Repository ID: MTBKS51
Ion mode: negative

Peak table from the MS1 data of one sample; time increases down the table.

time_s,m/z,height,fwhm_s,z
7,174.879,1.4e1,5,-
8,116.931,1.6e1,3,-
11,190.925,1.9e1,5,-
17,183.016,1.5e1,11,-
19,206.977,1.5e1,3,-
28,102.950,3.4e1,6,-
29,116.926,2.2e1,22,-
30,146.938,2.0e1,7,-
30,173.868,1.6e1,12,-
33,183.017,1.7e1,5,-
34,137.010,5.1e1,9,1
39,116.929,1.4e1,5,-
40,137.008,4.4e1,10,-
40,162.980,1.8e1,5,-
40,118.993,2.1e1,3,-
40,134.985,1.7e1,4,-
43,976.811,7.2e1,3,-
43,542.874,5.7e1,3,-
43,544.862,3.9e1,3,-
43,1216.756,2.0e1,4,-
43,200.965,1.8e1,2,-
43,844.858,8.1e1,3,-
43,116.986,7.9e1,5,-
43,520.889,7.4e1,2,-
43,843.857,6.9e1,3,-
43,988.788,6.6e1,3,1
43,763.818,6.1e1,3,-
43,228.966,5.6e1,4,-
43,276.953,5.2e1,2,-
43,749.839,4.7e1,3,-
43,1106.763,4.6e1,2,-
43,977.793,4.5e1,3,-
43,892.784,3.9e1,5,-
43,406.913,2.9e1,3,-
43,1020.728,2.4e1,3,-
43,557.885,2.3e1,3,-
43,994.777,2.3e1,4,-
43,963.803,1.4e1,4,-
44,633.866,1.1e2,3,-
44,859.834,1.1e2,3,-
44,874.812,1.0e2,3,1
44,990.797,8.1e1,3,-
44,862.837,7.1e1,3,-
44,972.813,6.5e1,3,-
44,877.799,5.7e1,2,-
44,146.958,5.2e1,4,-
44,846.842,5.1e1,3,-
44,619.889,5.0e1,3,-
44,992.786,4.4e1,3,-
44,1102.778,4.4e1,3,-
44,1119.771,3.7e1,2,-
44,1317.760,3.0e1,3,-
44,115.989,8.3e1,5,-
44,1006.780,3.4e1,3,-
44,672.815,1.9e1,4,-
45,304.916,1.1e2,4,-
45,102.988,3.0e1,4,-
51,946.528,1.0e2,3,-
51,740.845,7.5e1,3,-
51,124.984,4.3e1,4,-
51,345.994,3.9e1,3,-
52,336.820,1.1e2,4,-
52,934.739,9.7e1,2,-
52,805.770,8.2e1,2,-
52,603.725,6.4e1,2,-
52,631.891,5.8e1,3,-
52,502.773,5.4e1,3,-
52,573.704,1.1e2,2,-
52,165.041,1.1e2,4,-
52,703.949,8.5e1,4,-
52,676.653,8.2e1,3,-
52,439.767,6.7e1,3,-
52,804.904,6.2e1,5,-
52,102.054,5.3e1,3,-
52,535.762,4.8e1,4,-
53,128.033,7.3e1,4,-
53,636.710,6.2e1,3,-
53,555.690,5.1e1,4,-
53,434.806,6.7e1,4,-
53,454.744,2.9e1,3,-
54,451.117,9.6e1,3,-
54,839.886,3.6e1,2,-
56,126.907,5.6e1,6,-
56,603.148,9.1e1,2,-
56,261.072,8.8e1,4,-
56,113.031,7.7e1,3,-
56,323.028,6.9e1,10,-
56,117.019,6.6e1,3,-
56,982.209,5.2e1,3,-
56,129.018,4.9e1,5,-
57,760.078,7.8e1,4,-
57,1339.369,6.7e1,3,-
57,431.961,6.3e1,3,-
57,149.044,4.9e1,3,-
57,833.027,1.0e2,3,-
57,571.971,9.8e1,3,-
57,523.967,8.9e1,4,-
57,488.989,5.8e1,4,-
58,649.091,9.2e1,3,-
58,495.952,7.4e1,9,-
58,737.066,6.2e1,3,-
58,254.077,1.1e2,4,-
58,338.068,8.9e1,3,-
58,288.067,8.3e1,3,-
58,444.981,7.5e1,4,-
58,143.045,6.6e1,4,-
58,128.035,6.6e1,6,-
58,741.012,6.6e1,3,-
58,839.012,6.4e1,4,-
58,1081.049,2.8e1,5,-
59,651.111,9.0e1,3,-
59,479.956,9.7e1,6,-
60,629.885,6.8e1,5,-
60,549.047,3.6e1,2,-
60,958.003,5.2e1,5,-
60,1009.960,3.6e1,3,-
60,503.160,3.3e1,3,-
60,224.803,3.2e1,4,-
61,955.068,8.0e1,5,-
61,738.920,4.6e1,4,-
61,195.814,2.6e1,3,-
61,678.921,2.4e1,2,-
61,535.032,7.6e1,11,-
61,441.078,4.6e1,5,-
61,226.798,1.5e1,3,-
62,194.928,6.1e1,5,-
62,368.813,5.4e1,7,-
62,700.968,4.2e1,3,-
62,615.878,3.5e1,5,-
62,767.797,2.0e1,6,-
62,504.736,3.0e1,3,-
63,612.948,9.0e1,8,-
63,737.030,3.4e1,4,-
63,162.836,1.6e1,4,-
63,612.957,8.4e1,7,-
63,710.931,6.8e1,9,-
63,703.073,2.6e1,5,-
63,741.997,2.0e1,5,-
63,145.018,1.5e1,3,-
64,629.879,5.3e1,3,-
64,822.095,2.8e1,3,-
64,270.836,1.8e1,4,-
64,606.073,6.1e1,4,-
64,686.136,2.7e1,5,-
64,567.062,2.6e1,4,-
65,477.031,6.1e1,14,-
65,286.806,2.2e1,7,-
65,116.931,2.1e1,6,-
65,491.989,5.8e1,9,-
65,577.969,5.6e1,5,-
65,145.061,2.0e1,6,-
66,137.011,2.7e1,7,-
66,173.011,2.4e1,6,-
67,528.047,2.4e1,6,-
68,450.052,4.9e1,4,-
68,611.131,2.6e1,5,-
68,592.896,1.7e1,4,-
69,111.008,2.5e1,11,-
70,272.089,3.5e1,8,-
70,427.142,2.4e1,6,-
70,755.000,2.4e1,7,-
70,129.020,2.3e1,9,-
70,529.988,1.6e1,9,-
71,479.956,2.1e1,3,-
71,549.052,1.6e1,6,-
73,183.014,1.6e1,3,-
74,755.017,1.4e1,5,-
75,602.122,2.5e1,3,-
75,620.004,2.5e1,6,-
75,427.151,2.3e1,6,-
75,601.132,9.8e1,6,-
75,359.028,9.1e1,8,-
75,654.047,1.7e1,4,-
75,604.099,1.6e1,5,-
76,137.008,4.1e1,15,-
76,112.987,2.4e1,17,-
76,323.897,2.2e1,5,-
76,566.145,5.1e1,5,-
76,535.037,2.3e1,5,-
76,145.012,1.5e1,8,-
77,401.946,1.8e1,3,-
77,142.997,5.3e1,22,-
78,116.929,2.3e1,17,-
78,452.038,4.8e1,3,-
78,644.182,2.5e1,6,-
79,473.143,1.6e1,3,-
80,643.169,9.7e1,7,-
80,819.010,3.8e1,3,-
80,119.035,2.6e1,5,-
81,346.054,6.9e1,2,-
81,297.118,6.7e1,3,-
81,163.059,5.3e1,4,-
82,436.039,4.2e1,4,-
82,602.991,2.7e1,3,-
83,466.050,4.4e1,7,-
83,167.020,3.4e1,3,-
83,479.951,3.2e1,5,-
84,495.928,2.5e1,7,-
84,381.984,1.7e1,7,-
85,427.140,3.4e1,7,-
